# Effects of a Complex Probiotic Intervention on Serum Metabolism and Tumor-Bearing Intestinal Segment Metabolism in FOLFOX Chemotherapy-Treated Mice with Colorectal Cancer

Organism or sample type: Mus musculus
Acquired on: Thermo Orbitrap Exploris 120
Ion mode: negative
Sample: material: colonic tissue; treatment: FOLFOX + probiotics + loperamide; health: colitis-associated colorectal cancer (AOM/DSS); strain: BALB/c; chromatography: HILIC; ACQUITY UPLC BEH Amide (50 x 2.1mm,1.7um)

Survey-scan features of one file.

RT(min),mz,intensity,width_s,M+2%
3.72,253.049,2.2e5,5,-
3.72,367.075,1.3e5,3,-
3.72,275.031,1.2e5,4,-
3.73,147.029,9.4e5,5,-
3.73,425.129,5.8e5,2,-
3.73,378.053,3.7e5,3,-
3.73,259.018,2.4e5,7,-
3.73,324.092,1.9e5,6,-
3.73,237.083,1.6e5,5,-
3.74,296.050,7.8e5,4,-
3.74,403.147,7.8e5,3,-
3.74,217.046,7.0e5,3,-
3.74,231.061,5.6e5,3,-
3.74,471.149,4.5e5,3,-
3.74,409.161,2.6e5,2,-
3.74,572.181,2.4e5,3,-
3.74,594.164,2.2e5,2,-
3.74,578.195,1.5e5,3,-
3.75,451.084,1.3e6,3,-
3.75,574.099,1.1e6,3,-
3.75,552.117,9.2e5,3,-
3.75,191.019,9.0e5,4,-
3.75,151.056,9.0e5,4,-
3.75,299.025,8.4e5,3,-
3.75,305.044,8.3e5,3,-
3.75,562.090,8.0e5,3,-
3.75,134.049,8.0e5,3,-
3.75,399.056,7.1e5,3,-
3.75,429.103,6.5e5,3,-
3.75,580.113,6.2e5,3,-
3.75,620.119,5.8e5,3,-
3.75,107.066,5.3e5,3,-
3.75,596.083,4.7e5,3,-
3.75,558.131,4.7e5,3,-
3.75,411.078,4.5e5,3,-
3.75,568.091,4.3e5,2,-
3.75,230.066,4.3e5,3,-
3.75,590.072,4.0e5,3,-
3.75,421.038,3.7e5,3,-
3.75,147.042,3.3e5,3,-
3.75,336.049,3.3e5,3,-
3.75,468.060,3.3e5,3,-
3.75,320.054,3.1e5,3,-
3.75,765.117,3.0e5,3,-
3.75,234.062,3.0e5,5,-
3.75,361.100,2.9e5,3,-
3.75,135.980,2.5e5,4,-
3.75,743.133,2.4e5,3,-
3.75,556.162,2.4e5,3,-
3.75,320.089,2.1e5,4,-
3.75,404.088,2.0e5,3,-
3.75,749.147,1.9e5,3,-
3.75,156.004,1.8e5,55,-
3.75,151.062,1.7e5,3,-
3.75,759.105,1.7e5,3,-
3.75,166.014,1.6e5,4,-
3.75,209.040,1.6e5,3,-
3.75,602.095,1.6e5,3,-
3.75,490.042,1.6e5,3,-
3.75,82.954,1.6e5,8,-
3.75,78.959,1.5e5,6,-
3.75,771.129,1.5e5,3,-
3.75,316.053,1.5e5,5,-
3.75,781.089,1.4e5,3,-
3.75,787.100,1.4e5,3,-
3.75,427.051,1.4e5,3,-
3.75,181.985,1.4e5,3,-
3.75,503.041,1.4e5,3,-
3.75,380.058,1.4e5,5,-
3.75,271.056,1.4e5,2,-
3.75,540.106,1.3e5,3,-
3.75,251.984,1.3e5,3,-
3.75,474.073,1.3e5,3,-
3.75,244.022,1.2e5,5,-
3.76,353.036,1.1e6,4,7
3.76,331.054,1.1e6,4,7
3.76,365.057,8.7e5,5,-
3.76,228.048,8.4e5,6,-
3.76,327.107,8.4e5,4,-
3.76,488.160,8.0e5,3,-
3.76,528.080,7.6e5,4,-
3.76,506.098,7.4e5,4,-
3.76,512.111,6.5e5,4,-
3.76,534.093,5.8e5,4,-
3.76,522.071,4.8e5,4,-
3.76,544.053,3.7e5,5,-
3.76,245.970,3.6e5,3,-
3.76,136.964,3.4e5,7,-
3.76,293.098,3.3e5,3,-
3.76,349.089,3.1e5,4,-
3.76,250.057,3.0e5,3,-
3.76,484.115,2.8e5,3,-
3.76,490.129,2.7e5,3,-
3.76,560.181,2.7e5,4,-
3.76,697.114,2.5e5,3,-
3.76,299.112,2.4e5,3,-
3.76,719.098,2.3e5,3,-
3.76,703.127,2.3e5,3,-
3.76,184.001,2.3e5,5,-
3.76,243.061,2.2e5,3,-
3.76,494.174,2.1e5,4,-
3.76,183.970,2.0e5,3,-
3.76,681.145,2.0e5,3,-
3.76,500.088,1.9e5,4,-
3.76,518.125,1.8e5,3,-
3.76,675.130,1.8e5,3,-
3.76,713.086,1.7e5,3,-
3.76,162.030,1.5e5,16,-
3.76,735.069,1.5e5,3,-
3.76,286.049,1.4e5,4,-
3.76,613.057,1.3e5,3,-
3.76,691.103,1.2e5,3,-
3.77,375.017,6.4e5,5,-
3.77,253.004,5.6e5,5,-
3.77,404.103,4.9e5,5,-
3.77,381.031,4.1e5,5,-
3.77,160.024,3.9e5,4,-
3.77,550.065,3.9e5,4,-
3.77,367.054,3.4e5,3,-
3.77,422.039,3.3e5,5,-
3.77,444.022,2.2e5,4,-
3.77,438.013,2.1e5,4,-
3.77,428.053,1.9e5,5,-
3.77,244.013,1.8e5,5,-
3.77,246.996,1.7e5,5,-
3.77,725.111,1.5e5,3,-
3.77,556.076,1.5e5,5,-
3.77,288.119,1.4e5,3,-
3.77,741.081,1.3e5,3,-
3.77,371.071,1.3e5,4,-
3.77,566.035,1.2e5,3,-
3.78,237.036,1.1e6,5,-
3.78,266.004,7.9e5,7,-
3.78,256.044,5.6e5,7,-
3.78,241.011,4.6e5,3,-
3.78,476.124,3.4e5,5,-
3.78,272.017,2.8e5,6,-
3.78,229.011,2.1e5,3,-
3.78,268.978,2.1e5,5,-
3.78,228.036,1.9e5,5,-
3.78,441.047,1.9e5,5,-
3.78,457.020,1.8e5,5,-
3.78,459.995,1.7e5,4,-
3.78,310.038,1.3e5,4,-
3.78,463.033,1.2e5,5,-
3.79,332.033,5.2e5,4,-
3.79,348.007,2.5e5,4,-
3.79,247.092,1.8e5,5,-
3.79,414.036,1.7e5,4,-
3.79,338.047,1.6e5,5,-
3.79,335.007,1.2e5,5,-
3.80,388.108,8.3e5,3,-
3.80,335.065,2.1e5,3,-
3.80,317.038,1.8e5,3,-
3.80,430.008,1.4e5,5,-
3.80,472.166,1.2e5,3,-
3.82,301.064,1.2e6,4,-
3.82,323.046,5.3e5,4,-
3.82,307.079,4.8e5,10,-
3.82,325.113,3.6e5,3,-
3.82,352.995,3.4e5,2,-
3.82,345.028,3.3e5,3,-
3.82,203.030,2.7e5,3,-
3.82,354.992,2.3e5,2,-
3.82,361.002,2.2e5,5,-
3.82,339.020,2.0e5,4,-
3.82,329.060,1.8e5,6,-
3.82,403.193,1.7e5,2,-
3.82,356.992,1.4e5,3,-
3.82,385.134,1.1e5,3,-
3.83,273.037,1.2e6,3,-
3.83,236.987,9.9e5,6,-
3.83,318.017,4.6e5,7,-
3.83,288.032,3.6e5,5,-
3.83,71.013,3.5e5,7,-
3.83,331.012,2.5e5,4,-
3.83,235.991,2.4e5,6,-
3.83,302.045,1.9e5,4,-
3.83,303.022,1.7e5,4,-
3.83,346.986,1.5e5,5,-
3.83,214.020,1.5e5,8,-
3.83,275.020,1.3e5,4,-
3.83,372.025,1.2e5,6,-
3.84,236.014,1.3e6,7,-
3.84,382.099,1.2e6,3,-
3.84,217.991,6.9e5,8,-
3.84,251.988,5.9e5,7,8
3.84,154.012,4.1e5,8,-
3.84,309.030,4.0e5,4,-
3.84,214.033,4.0e5,7,-
3.84,238.989,2.5e5,6,-
3.84,400.020,1.6e5,6,-
3.84,415.993,1.5e5,6,-
3.84,325.005,1.5e5,5,-
3.84,229.997,1.2e5,7,-
3.84,320.992,1.2e5,8,-
3.84,254.963,1.2e5,7,-
3.85,223.019,3.0e5,13,-
3.85,333.991,2.8e5,7,-
3.85,236.998,1.5e5,8,-
